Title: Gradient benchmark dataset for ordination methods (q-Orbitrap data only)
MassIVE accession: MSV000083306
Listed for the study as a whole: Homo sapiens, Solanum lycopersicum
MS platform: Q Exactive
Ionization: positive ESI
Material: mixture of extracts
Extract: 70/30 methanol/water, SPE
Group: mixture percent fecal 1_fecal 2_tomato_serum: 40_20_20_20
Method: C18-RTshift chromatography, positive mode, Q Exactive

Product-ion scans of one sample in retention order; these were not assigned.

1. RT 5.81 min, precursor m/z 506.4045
104.1069 100
506.4044 56
132.1017 14
73.0286 5
86.0964 3

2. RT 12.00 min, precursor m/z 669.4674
669.4716 100
333.2046 14
81.0700 7
389.2255 6
95.0860 5
223.7894 4

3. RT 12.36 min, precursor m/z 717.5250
717.5263 100
417.2592 15
435.2701 13
95.0852 9
89.0594 8
346.7224 6
141.8353 6
646.4089 6
91.9018 5

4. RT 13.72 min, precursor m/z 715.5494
715.5475 100
337.2722 14
95.0854 13
103.0392 13
81.0701 13
95.0489 8
93.0699 8
81.0338 8
85.0285 7
240.8963 7
120.9869 6

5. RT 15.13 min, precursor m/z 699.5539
699.5532 100
421.2916 16
445.2901 14
606.8664 9
322.7128 8
269.2151 7
130.8723 6
83.9021 6

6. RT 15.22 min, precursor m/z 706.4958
495.2651 100
607.3898 95
327.0777 71
439.2022 64
551.3287 55
663.4530 54
383.1412 34
540.6074 6
319.2112 6
70.0647 6
71.9812 5

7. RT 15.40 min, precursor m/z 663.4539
495.2651 100
327.0779 95
551.3273 79
439.2032 62
607.3912 47
383.1400 45
663.4568 8
251.0475 8
327.0406 6
377.9738 5
478.5014 5
249.9715 4
533.8544 4

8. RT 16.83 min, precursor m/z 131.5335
88.0042 100
115.9638 31
97.0094 18
73.0286 6
116.9719 6
78.9989 3

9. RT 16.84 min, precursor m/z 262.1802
262.1799 100
84.9597 56
256.8835 19
102.9701 10
189.0906 6
238.8761 6
120.9805 5
228.8876 5
244.8884 4
217.9013 3
220.8835 3
238.9448 3
245.1531 3
182.8877 2
155.9742 2
164.1068 2
198.8827 2
113.9633 2
206.1168 2
116.9718 2
72.9374 2
161.0953 2
179.1078 2

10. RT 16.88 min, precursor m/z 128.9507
86.0063 100
111.9682 49
85.0068 40
77.0012 10
95.0115 9
94.0121 4
122.0191 3
118.9672 3
